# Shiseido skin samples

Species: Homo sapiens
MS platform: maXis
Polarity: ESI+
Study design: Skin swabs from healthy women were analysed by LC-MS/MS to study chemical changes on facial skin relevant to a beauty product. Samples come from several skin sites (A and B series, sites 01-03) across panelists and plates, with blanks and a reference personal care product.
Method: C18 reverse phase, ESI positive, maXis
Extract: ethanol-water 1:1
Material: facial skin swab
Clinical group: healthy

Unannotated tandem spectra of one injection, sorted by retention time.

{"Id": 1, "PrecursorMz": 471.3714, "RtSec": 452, "mz_array": [133.086,153.063,157.083,189.167,214.951,219.054,233.187,251.048,252.074,282.275,284.810,291.164,309.311,310.285,363.171,425.337,434.864,455.366,469.010,469.295,469.315,471.364], "intensity_array": [10,5,7,5,8,6,9,7,5,6,5,5,5,5,5,5,5,7,5,9,11,100]}

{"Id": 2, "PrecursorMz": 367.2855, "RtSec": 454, "mz_array": [79.965,126.097,145.109,204.088,235.107,264.090,305.278,311.308,331.212,354.791,365.323], "intensity_array": [100,51,66,82,83,53,52,71,49,19,51]}

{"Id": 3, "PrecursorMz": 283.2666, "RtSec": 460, "mz_array": [115.080,124.117,135.122,143.107,153.126,179.175,181.158,213.180,247.243,265.247,277.904], "intensity_array": [51,53,22,79,98,45,48,50,68,100,56]}

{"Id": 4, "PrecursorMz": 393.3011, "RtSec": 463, "mz_array": [162.975,253.142,320.709,347.270,350.842,369.178,372.199,384.728,393.298], "intensity_array": [9,9,4,8,6,7,6,15,100]}

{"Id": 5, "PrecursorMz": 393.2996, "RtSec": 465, "mz_array": [137.141,238.228,327.225,337.235,353.876,355.204,360.304,364.860,393.294], "intensity_array": [5,4,4,3,1,5,3,4,100]}

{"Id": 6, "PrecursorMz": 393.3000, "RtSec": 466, "mz_array": [149.020,177.862,218.173,237.161,238.921,243.149,319.198,331.170,393.299], "intensity_array": [11,13,9,9,5,11,9,7,100]}

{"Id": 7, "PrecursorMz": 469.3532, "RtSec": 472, "mz_array": [146.106,185.076,188.102,191.027,202.245,207.017,226.220,227.221,241.200,262.160,269.259,270.245,271.246,287.269,287.292,332.830,339.284,450.339,452.340,466.321,467.354,469.352], "intensity_array": [2,2,1,3,2,2,14,2,2,2,4,6,2,1,2,2,1,2,2,2,2,100]}

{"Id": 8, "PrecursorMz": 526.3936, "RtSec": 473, "mz_array": [135.114,145.089,150.133,163.072,171.078,173.134,187.147,219.139,231.142,233.151,254.245,261.172,272.185,292.156,301.216,393.825,464.403,467.351,468.354,508.378,524.377,526.387], "intensity_array": [7,6,7,7,5,5,11,5,6,6,4,5,5,4,5,5,5,20,6,6,5,100]}

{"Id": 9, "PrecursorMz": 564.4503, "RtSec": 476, "mz_array": [141.166,162.119,215.884,262.037,267.235,269.269,307.210,309.276,309.294,312.288,313.299,366.995,383.147,478.248,547.432,549.440,551.447,561.449,561.867,562.369,562.881,564.442], "intensity_array": [52,47,32,41,42,49,33,33,40,41,29,39,25,25,34,32,33,44,33,25,39,100]}

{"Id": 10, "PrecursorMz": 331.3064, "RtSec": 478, "mz_array": [147.082,285.263,329.200,331.305], "intensity_array": [39,5,21,100]}

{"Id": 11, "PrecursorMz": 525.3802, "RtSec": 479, "mz_array": [179.124,195.121,196.868,240.916,246.880,249.153,264.056,268.922,283.254,283.292,311.292,379.250,457.216,476.120,487.052,489.384,506.397,508.418,522.415,523.420,523.599,525.378], "intensity_array": [2,1,1,2,2,2,2,3,2,2,2,2,2,1,1,1,2,2,2,1,2,100]}

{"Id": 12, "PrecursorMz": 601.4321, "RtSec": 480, "mz_array": [133.088,135.117,151.098,188.101,297.060,300.895,339.334,351.742,368.243,370.118,446.718,460.279,471.756,539.450,569.315,584.430,584.677,587.009,598.057,598.450,599.421,601.433], "intensity_array": [12,8,6,8,7,7,13,7,7,8,8,8,8,7,6,9,8,10,8,12,30,100]}

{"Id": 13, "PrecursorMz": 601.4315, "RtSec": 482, "mz_array": [98.985,145.086,177.111,180.064,279.084,285.188,286.241,288.883,309.276,313.314,334.194,401.101,427.156,435.295,466.811,540.393,546.432,555.835,569.305,596.341,599.449,601.431], "intensity_array": [7,5,6,6,6,5,8,6,12,6,7,5,5,6,6,6,5,5,5,5,27,100]}

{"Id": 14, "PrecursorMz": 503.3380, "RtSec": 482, "mz_array": [123.136,125.130,127.147,141.166,252.880,255.122,300.891,311.301,333.178,342.345,392.860,402.263,440.343,448.363,451.796,459.370,460.328,464.740,484.359,501.739,501.836,503.334], "intensity_array": [22,19,17,11,19,13,13,18,8,22,14,15,16,12,17,15,17,10,14,15,17,100]}

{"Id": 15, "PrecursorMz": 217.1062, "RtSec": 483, "mz_array": [189.138,217.103], "intensity_array": [11,100]}

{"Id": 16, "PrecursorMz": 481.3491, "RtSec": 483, "mz_array": [111.083,126.988,141.169,142.166,143.104,189.022,209.127,283.268,299.073,300.895,307.263,312.290,331.177,342.773,356.184,374.667,427.155,433.872,440.300,449.261,479.355,481.353], "intensity_array": [3,4,3,3,3,3,3,4,2,2,2,3,3,2,1,1,2,3,2,2,2,100]}

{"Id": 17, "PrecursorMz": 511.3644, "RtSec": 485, "mz_array": [156.888,167.182,175.085,186.093,194.124,229.152,256.261,267.176,271.206,298.211,349.183,359.261,385.275,424.737,444.728,463.245,467.373,468.272,471.751,504.296,509.352,511.359], "intensity_array": [2,4,4,4,4,3,3,2,2,3,3,1,4,2,4,4,2,3,3,1,6,100]}

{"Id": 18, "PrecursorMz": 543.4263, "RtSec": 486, "mz_array": [137.151,217.192,239.149,266.182,322.244,342.802,373.761,394.202,400.739,426.257,434.225,434.318,445.111,512.415,519.198,523.410,524.480,540.437,540.530,541.391,541.441,543.422], "intensity_array": [18,16,21,16,10,18,19,7,7,9,9,11,11,10,13,14,9,71,20,12,59,100]}

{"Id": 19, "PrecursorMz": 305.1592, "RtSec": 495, "mz_array": [162.916,172.972,223.097,235.903,253.900,280.910,284.810,289.142,305.159], "intensity_array": [7,6,4,6,1,7,4,11,100]}

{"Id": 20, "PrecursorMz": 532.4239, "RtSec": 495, "mz_array": [89.064,117.095,127.149,133.086,164.146,175.100,177.112,197.151,247.866,248.190,311.295,346.196,363.999,371.282,372.300,422.747,452.772,483.263,486.301,530.360,530.404,530.453], "intensity_array": [34,48,42,79,18,33,33,29,23,40,18,27,38,100,29,27,28,19,17,21,32,28]}

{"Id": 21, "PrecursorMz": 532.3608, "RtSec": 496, "mz_array": [99.120,127.153,141.161,158.996,168.108,177.112,184.886,225.258,327.211,331.164,362.226,372.238,395.319,426.366,430.287,441.331,471.322,498.377,522.883,528.627,529.021,532.355], "intensity_array": [9,7,9,7,10,12,6,11,9,6,6,7,10,8,6,8,6,6,8,8,10,100]}

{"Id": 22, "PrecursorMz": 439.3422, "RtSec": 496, "mz_array": [140.906,184.896,201.020,233.072,253.179,254.156,353.204,357.837,365.318,370.137], "intensity_array": [74,49,79,80,84,100,58,70,53,48]}

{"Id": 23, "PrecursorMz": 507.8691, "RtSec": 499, "mz_array": [87.044,113.134,151.101,154.992,177.107,225.261,226.952,239.149,283.265,283.301,303.901,311.293,327.196,339.318,341.811,374.720,375.235,397.364,440.340,462.095,481.248,499.845], "intensity_array": [76,53,84,48,47,95,52,50,53,54,48,62,68,56,73,51,51,52,48,100,47,66]}

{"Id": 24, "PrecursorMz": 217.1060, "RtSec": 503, "mz_array": [216.063,217.080,217.107], "intensity_array": [15,16,100]}

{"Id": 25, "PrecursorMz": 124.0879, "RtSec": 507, "mz_array": [123.092,124.037,124.061,124.087,124.112], "intensity_array": [10,4,2,100,6]}

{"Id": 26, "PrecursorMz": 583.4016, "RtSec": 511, "mz_array": [127.149,133.082,146.947,177.112,221.116,253.294,309.271,311.282,325.089,326.859,327.178,333.244,359.283,370.371,383.711,387.801,444.889,469.379,483.282,525.308,580.335,580.874], "intensity_array": [49,84,53,84,36,41,100,54,41,49,68,59,46,46,53,35,44,59,48,46,46,53]}

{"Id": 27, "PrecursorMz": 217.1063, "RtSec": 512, "mz_array": [170.189,217.107], "intensity_array": [3,100]}

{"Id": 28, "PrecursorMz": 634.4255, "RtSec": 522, "mz_array": [95.084,133.130,162.905,184.891,248.248,282.815,283.313,306.834,310.288,324.844,379.287,384.097,393.224,481.271,582.041,587.407,613.017,613.338,631.421,631.968,632.443,634.426], "intensity_array": [17,20,11,12,27,19,18,22,20,24,18,15,20,15,41,15,13,29,13,13,17,100]}

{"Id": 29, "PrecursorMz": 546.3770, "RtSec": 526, "mz_array": [109.102,126.067,127.148,133.086,155.176,209.030,280.268,283.232,283.313,309.285,341.341,351.225,384.794,429.302,464.067,467.211,477.312,489.400,531.482,543.555,544.387,546.372], "intensity_array": [8,11,8,8,7,7,12,8,9,9,10,10,8,9,6,9,6,6,6,7,9,100]}

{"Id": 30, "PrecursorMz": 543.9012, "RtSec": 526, "mz_array": [89.058,127.146,155.177,178.124,189.162,199.144,240.910,263.264,265.259,284.307,286.005,298.066,341.339,342.346,342.775,347.319,387.209,399.748,408.306,528.438,541.368,543.898], "intensity_array": [47,48,100,66,57,41,20,69,36,37,64,50,53,41,47,46,41,58,59,78,21,55]}

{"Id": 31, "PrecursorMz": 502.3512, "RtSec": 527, "mz_array": [256.923,287.809,303.830,336.978,341.318,359.181,399.799,438.312,479.345,502.347], "intensity_array": [5,4,6,6,9,8,6,6,13,100]}

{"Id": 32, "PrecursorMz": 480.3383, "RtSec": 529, "mz_array": [99.081,147.116,151.077,200.861,213.109,225.259,240.914,242.849,245.151,254.026,256.196,259.163,266.993,282.278,304.805,309.101,325.112,365.177,421.225,438.428,477.287,478.294], "intensity_array": [100,77,84,50,47,81,81,61,63,95,65,74,50,60,78,62,88,46,53,68,58,51]}

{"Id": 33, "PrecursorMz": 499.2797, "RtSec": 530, "mz_array": [165.023,165.063,209.911,233.171,243.106,245.103,261.241,278.294,284.814,299.125,302.829,312.161,437.234,497.304,499.281], "intensity_array": [45,6,40,30,16,21,31,6,31,13,15,35,29,4,100]}

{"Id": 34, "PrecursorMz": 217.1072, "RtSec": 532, "mz_array": [148.937,171.951,203.197,217.106], "intensity_array": [7,5,3,100]}

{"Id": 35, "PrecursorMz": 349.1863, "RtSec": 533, "mz_array": [97.107,182.875,284.879,290.107,304.104,349.183], "intensity_array": [10,7,7,3,8,100]}

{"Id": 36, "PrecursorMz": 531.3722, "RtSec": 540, "mz_array": [101.074,178.120,183.207,196.883,223.210,258.809,283.180,285.798,302.992,309.283,366.316,382.294,387.161,389.332,419.265,513.304,528.347,528.428,529.373,529.445,531.366], "intensity_array": [40,31,16,14,20,6,40,7,30,42,20,28,7,21,25,19,22,23,76,10,100]}

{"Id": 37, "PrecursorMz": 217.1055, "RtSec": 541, "mz_array": [216.922,217.106,217.154], "intensity_array": [5,100,12]}

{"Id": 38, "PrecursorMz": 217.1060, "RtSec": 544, "mz_array": [216.092,216.123,217.104,217.152], "intensity_array": [11,3,100,5]}

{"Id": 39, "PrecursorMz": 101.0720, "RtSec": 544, "mz_array": [101.072], "intensity_array": [100]}

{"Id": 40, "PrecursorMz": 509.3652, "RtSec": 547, "mz_array": [80.951,107.982,175.150,254.254,337.116,338.813,371.163,379.151,381.142,381.821,408.801,507.351], "intensity_array": [53,95,98,100,56,46,84,74,51,40,54,36]}

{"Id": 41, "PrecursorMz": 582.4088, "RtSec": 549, "mz_array": [99.084,111.118,133.080,149.143,225.257,283.176,283.262,283.291,310.171,324.291,324.309,341.345,412.691,469.350,509.294,534.342,537.442,543.378,569.318,570.288,580.411,580.552], "intensity_array": [38,41,32,48,51,100,46,35,29,42,37,31,29,35,29,29,35,30,48,28,51,31]}

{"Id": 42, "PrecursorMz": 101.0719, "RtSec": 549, "mz_array": [101.071,101.231,101.517], "intensity_array": [100,5,33]}

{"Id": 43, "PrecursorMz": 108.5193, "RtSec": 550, "mz_array": [100.512], "intensity_array": [100]}

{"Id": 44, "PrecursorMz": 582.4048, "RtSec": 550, "mz_array": [95.089,125.134,210.906,225.258,226.258,248.858,276.149,282.283,283.269,309.288,310.308,325.298,327.339,341.333,448.017,512.845,524.346,543.414,569.330,579.548,580.567,582.404], "intensity_array": [13,19,17,17,13,29,13,17,14,13,18,17,16,17,19,20,25,18,21,20,20,100]}

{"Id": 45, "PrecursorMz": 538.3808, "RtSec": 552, "mz_array": [85.067,93.067,103.077,113.133,163.207,219.141,244.021,254.245,259.148,281.314,282.284,283.280,299.308,402.889,436.228,437.251,498.532,517.040,520.990,522.348,535.904,536.473], "intensity_array": [41,33,35,47,26,34,23,23,25,36,100,63,42,30,23,28,37,26,30,26,31,37]}

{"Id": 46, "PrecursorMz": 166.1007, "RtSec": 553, "mz_array": [123.066,124.090,125.082,148.094,166.099], "intensity_array": [11,9,56,10,100]}

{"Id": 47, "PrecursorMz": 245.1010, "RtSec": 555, "mz_array": [107.971,124.090,163.128,181.971,199.099,204.897,245.099], "intensity_array": [24,20,20,12,15,26,100]}

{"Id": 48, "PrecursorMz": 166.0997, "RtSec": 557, "mz_array": [107.966,124.083,125.081,140.104,149.071,166.101], "intensity_array": [17,15,17,17,16,100]}

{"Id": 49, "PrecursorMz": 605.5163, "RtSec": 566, "mz_array": [181.945,279.115,302.810,303.051,323.252,323.281,328.223,348.249,423.794,427.070,469.377,505.260,547.440,556.734,587.302,587.341,603.319,603.413,603.558,605.522], "intensity_array": [22,16,12,17,12,30,16,16,16,13,8,11,12,10,6,2,17,17,10,100]}

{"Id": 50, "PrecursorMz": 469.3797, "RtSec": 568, "mz_array": [107.082,107.970,223.157,284.812,287.169,336.825,356.096,367.729,400.765,451.451,453.298,467.247,467.385,469.378], "intensity_array": [24,29,17,17,56,26,23,11,14,19,12,13,24,100]}

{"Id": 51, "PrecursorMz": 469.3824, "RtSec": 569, "mz_array": [184.901,208.958,217.110,278.989,281.154,288.179,298.917,305.246,331.204,332.819,389.397,401.013,401.759,422.785,448.985,451.430,454.970,467.355,469.379], "intensity_array": [5,4,11,8,1,7,3,13,7,7,7,7,4,6,7,5,7,6,100]}

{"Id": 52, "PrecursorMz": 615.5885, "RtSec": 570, "mz_array": [166.088,167.092,243.941,254.902,271.015,283.262,283.299,342.870,384.966,453.292,471.390,522.305,562.426,573.031,583.310,612.427,612.488,613.338,613.417,613.493,613.740,615.579], "intensity_array": [11,8,6,5,3,5,11,8,6,5,4,9,4,9,5,7,6,5,9,37,12,100]}

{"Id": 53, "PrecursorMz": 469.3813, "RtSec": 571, "mz_array": [132.983,211.080,221.119,287.180,305.703,338.968,451.281,466.417,469.380], "intensity_array": [4,8,6,8,3,4,6,8,100]}

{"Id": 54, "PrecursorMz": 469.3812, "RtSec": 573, "mz_array": [104.969,115.121,229.953,267.117,269.005,284.814,287.177,302.175,406.887,467.372,469.379], "intensity_array": [10,9,9,9,13,17,16,9,11,9,100]}

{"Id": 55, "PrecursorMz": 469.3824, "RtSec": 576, "mz_array": [115.114,147.097,178.165,216.924,262.107,287.173,387.195,418.938,420.234], "intensity_array": [68,42,81,100,82,53,62,57,17]}

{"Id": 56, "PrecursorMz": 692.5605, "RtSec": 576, "mz_array": [117.096,179.159,196.135,210.150,228.095,283.178,291.233,304.261,311.268,311.331,334.272,346.270,376.289,402.336,403.340,406.294,612.429,681.764,687.883,689.951,690.483,692.562], "intensity_array": [5,5,5,5,5,4,7,4,6,5,4,4,25,13,5,4,6,4,5,6,4,100]}

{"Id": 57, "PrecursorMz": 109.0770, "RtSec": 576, "mz_array": [109.077], "intensity_array": [100]}

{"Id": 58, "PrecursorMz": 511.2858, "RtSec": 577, "mz_array": [142.918,142.939,144.932,160.952,216.930,248.237,282.868,284.100,308.151,314.978,378.179,402.207,438.830,464.716,465.776,466.792,469.365,491.800,495.389,505.926,509.108,511.282], "intensity_array": [11,100,15,10,10,5,5,11,5,8,5,5,6,5,7,7,14,10,5,5,7,25]}

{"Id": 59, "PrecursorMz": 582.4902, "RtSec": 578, "mz_array": [107.091,123.120,133.099,142.939,161.136,164.922,166.914,175.152,180.176,184.133,231.133,260.237,280.265,334.275,335.273,336.984,364.282,366.281,372.987,511.285,543.389,582.488], "intensity_array": [6,8,5,7,10,23,5,6,5,7,7,10,5,16,6,5,5,4,7,5,4,100]}

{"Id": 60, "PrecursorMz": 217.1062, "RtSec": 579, "mz_array": [152.018,217.105], "intensity_array": [9,100]}

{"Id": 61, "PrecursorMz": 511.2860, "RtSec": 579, "mz_array": [107.086,107.969,112.050,142.938,144.934,149.138,160.950,175.951,216.925,219.035,243.220,274.798,338.013,339.155,369.350,394.205,446.327,469.377,508.296,508.361,509.498], "intensity_array": [6,4,5,100,5,4,23,5,8,3,4,5,3,5,3,5,4,4,4,5,3]}

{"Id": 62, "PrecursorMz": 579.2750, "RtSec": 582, "mz_array": [159.121,164.920,166.914,182.933,210.927,219.099,272.971,284.814,284.912,294.934,309.129,351.100,361.002,423.254,439.342,483.357,511.269,519.412,527.458,559.015,563.248,579.269], "intensity_array": [6,100,8,3,31,5,4,4,4,3,5,4,3,3,5,2,4,4,3,4,6,8]}

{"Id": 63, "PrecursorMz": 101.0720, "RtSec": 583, "mz_array": [100.076,101.070,101.115,101.197], "intensity_array": [16,100,8,2]}
